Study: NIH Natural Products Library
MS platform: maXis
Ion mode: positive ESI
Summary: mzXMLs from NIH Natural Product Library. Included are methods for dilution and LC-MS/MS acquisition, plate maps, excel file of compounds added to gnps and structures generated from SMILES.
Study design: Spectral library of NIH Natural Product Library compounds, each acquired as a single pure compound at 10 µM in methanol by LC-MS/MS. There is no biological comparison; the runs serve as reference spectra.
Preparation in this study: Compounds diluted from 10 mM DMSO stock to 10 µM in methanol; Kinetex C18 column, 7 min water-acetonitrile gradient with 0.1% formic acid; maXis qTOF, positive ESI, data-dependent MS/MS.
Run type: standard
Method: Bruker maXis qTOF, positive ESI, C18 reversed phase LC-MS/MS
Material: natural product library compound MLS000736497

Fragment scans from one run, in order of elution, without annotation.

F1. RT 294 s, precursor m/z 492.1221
95.084 = 476
105.037 = 999
123.117 = 390
128.983 = 552
175.153 = 409
213.021 = 523
231.123 = 390
282.198 = 447
312.128 = 409
325.897 = 390

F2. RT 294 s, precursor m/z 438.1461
179.036 = 967
196.073 = 825
232.096 = 920
235.845 = 936
261.044 = 777
269.069 = 825
276.119 = 761
277.127 = 825
288.173 = 999
343.104 = 777

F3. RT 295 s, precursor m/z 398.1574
95.092 = 284
163.039 = 500
192.111 = 294
201.096 = 321
210.112 = 294
219.102 = 505
230.074 = 263
231.101 = 373
275.955 = 263
276.119 = 999

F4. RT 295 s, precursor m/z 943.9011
194.094 = 188
289.012 = 237
438.189 = 999
439.190 = 233
460.169 = 413
461.183 = 263
462.181 = 192
524.203 = 203
751.552 = 176
891.350 = 263

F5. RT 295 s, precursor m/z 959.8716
454.155 = 429
460.170 = 999
461.173 = 434
462.170 = 235
492.178 = 241
510.222 = 241
603.080 = 267
639.163 = 293
739.716 = 246
891.328 = 261

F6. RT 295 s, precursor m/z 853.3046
370.198 = 28
371.205 = 23
438.187 = 999
439.191 = 283
440.190 = 104
441.192 = 25
460.175 = 22
807.984 = 27

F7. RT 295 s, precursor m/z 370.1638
149.061 = 147
158.101 = 193
163.038 = 211
163.115 = 150
175.034 = 150
219.100 = 999
220.095 = 159
276.119 = 239
283.182 = 196
337.107 = 150

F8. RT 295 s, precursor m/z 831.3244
219.100 = 69
231.103 = 57
259.094 = 55
276.123 = 297
277.125 = 96
288.121 = 43
370.200 = 999
371.204 = 313
398.194 = 204
399.198 = 68

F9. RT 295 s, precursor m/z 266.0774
109.014 = 269
127.020 = 269
138.033 = 274
161.098 = 285
179.037 = 290
189.056 = 274
197.046 = 352
201.091 = 321
214.999 = 383
219.101 = 999

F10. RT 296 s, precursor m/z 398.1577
145.098 = 262
180.101 = 130
201.091 = 168
202.094 = 246
219.101 = 999
220.106 = 178
231.098 = 327
260.099 = 180
276.122 = 770
277.122 = 170

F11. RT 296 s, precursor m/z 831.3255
219.100 = 41
231.102 = 59
259.096 = 72
276.122 = 242
277.125 = 41
288.121 = 38
370.201 = 999
371.203 = 221
398.194 = 103
399.199 = 36

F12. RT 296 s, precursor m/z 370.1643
123.042 = 159
138.103 = 112
163.037 = 116
176.050 = 191
204.107 = 112
219.100 = 999
220.102 = 299
231.103 = 219
276.117 = 496
277.133 = 110

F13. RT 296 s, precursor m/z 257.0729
95.088 = 531
107.851 = 541
115.054 = 531
149.058 = 510
163.031 = 458
171.073 = 583
199.923 = 603
201.084 = 489
219.103 = 999
238.106 = 458

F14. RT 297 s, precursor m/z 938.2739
107.966 = 61
381.190 = 60
438.188 = 909
439.191 = 349
440.205 = 105
460.170 = 999
461.169 = 275
462.174 = 89
523.165 = 84
524.171 = 66

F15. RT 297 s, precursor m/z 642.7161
219.101 = 227
276.121 = 649
277.122 = 225
370.199 = 863
371.204 = 232
454.154 = 599
455.157 = 272
472.158 = 390
490.172 = 999
491.173 = 368

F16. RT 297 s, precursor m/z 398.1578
95.090 = 179
176.041 = 287
180.105 = 166
201.090 = 329
217.175 = 166
219.098 = 999
231.099 = 641
257.130 = 166
259.095 = 463
276.121 = 680

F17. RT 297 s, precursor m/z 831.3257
219.101 = 34
231.101 = 77
259.096 = 60
276.123 = 262
277.126 = 57
288.126 = 31
370.201 = 999
371.203 = 407
372.208 = 48
398.194 = 131

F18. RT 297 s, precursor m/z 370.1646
109.063 = 166
155.085 = 191
163.034 = 175
165.098 = 179
219.100 = 999
220.106 = 172
259.096 = 213
269.269 = 188
276.121 = 398
284.134 = 175

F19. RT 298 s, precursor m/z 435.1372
95.086 = 279
179.042 = 279
201.091 = 303
219.103 = 481
224.054 = 279
231.099 = 445
276.125 = 999
277.127 = 307
370.199 = 659
371.205 = 263

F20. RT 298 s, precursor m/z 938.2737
107.967 = 102
361.431 = 107
371.246 = 88
438.185 = 949
439.190 = 391
440.208 = 102
460.168 = 999
461.174 = 213
462.187 = 164
523.173 = 95

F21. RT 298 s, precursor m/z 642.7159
219.101 = 310
276.120 = 821
370.199 = 999
371.205 = 424
438.187 = 484
454.154 = 642
455.161 = 303
472.167 = 316
473.163 = 350
490.175 = 377

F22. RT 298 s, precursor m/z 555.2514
140.105 = 574
140.120 = 253
158.116 = 402
164.044 = 226
219.105 = 610
231.095 = 579
276.122 = 656
370.202 = 999
372.244 = 244
472.156 = 366

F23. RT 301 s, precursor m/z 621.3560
184.941 = 823
249.110 = 882
250.185 = 842
315.215 = 882
330.244 = 842
339.835 = 921
449.201 = 823
551.103 = 842
563.524 = 999
619.394 = 862

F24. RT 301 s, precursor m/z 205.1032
103.055 = 463
107.051 = 380
121.064 = 437
133.072 = 250
143.046 = 229
144.088 = 245
149.015 = 239
149.060 = 999
160.987 = 270
161.993 = 229

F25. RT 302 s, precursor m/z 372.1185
107.961 = 319
143.071 = 478
159.067 = 552
174.091 = 999
183.068 = 319
198.089 = 490
215.114 = 429
269.089 = 392
284.141 = 895
285.168 = 362

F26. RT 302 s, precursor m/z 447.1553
197.008 = 359
205.092 = 351
213.106 = 406
310.102 = 999
311.082 = 445
311.109 = 406
312.103 = 476
313.106 = 468
328.116 = 671
333.892 = 406

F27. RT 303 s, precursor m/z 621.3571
180.075 = 761
301.915 = 745
332.955 = 951
390.749 = 999
420.198 = 777
448.204 = 857
460.405 = 951
574.857 = 777
617.618 = 809
618.647 = 857

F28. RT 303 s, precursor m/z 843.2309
243.100 = 653
284.138 = 432
288.122 = 203
312.133 = 999
340.128 = 162
376.151 = 240
422.158 = 703
423.161 = 229
425.218 = 543
426.219 = 149

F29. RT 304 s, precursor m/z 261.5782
107.055 = 521
133.054 = 595
156.058 = 531
165.042 = 531
170.091 = 531
174.062 = 531
183.068 = 531
204.053 = 638
217.085 = 999
258.955 = 670

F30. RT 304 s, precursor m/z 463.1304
216.067 = 396
217.083 = 735
225.064 = 534
241.095 = 540
243.111 = 999
257.050 = 609
261.050 = 672
275.055 = 553
312.134 = 591
444.191 = 572
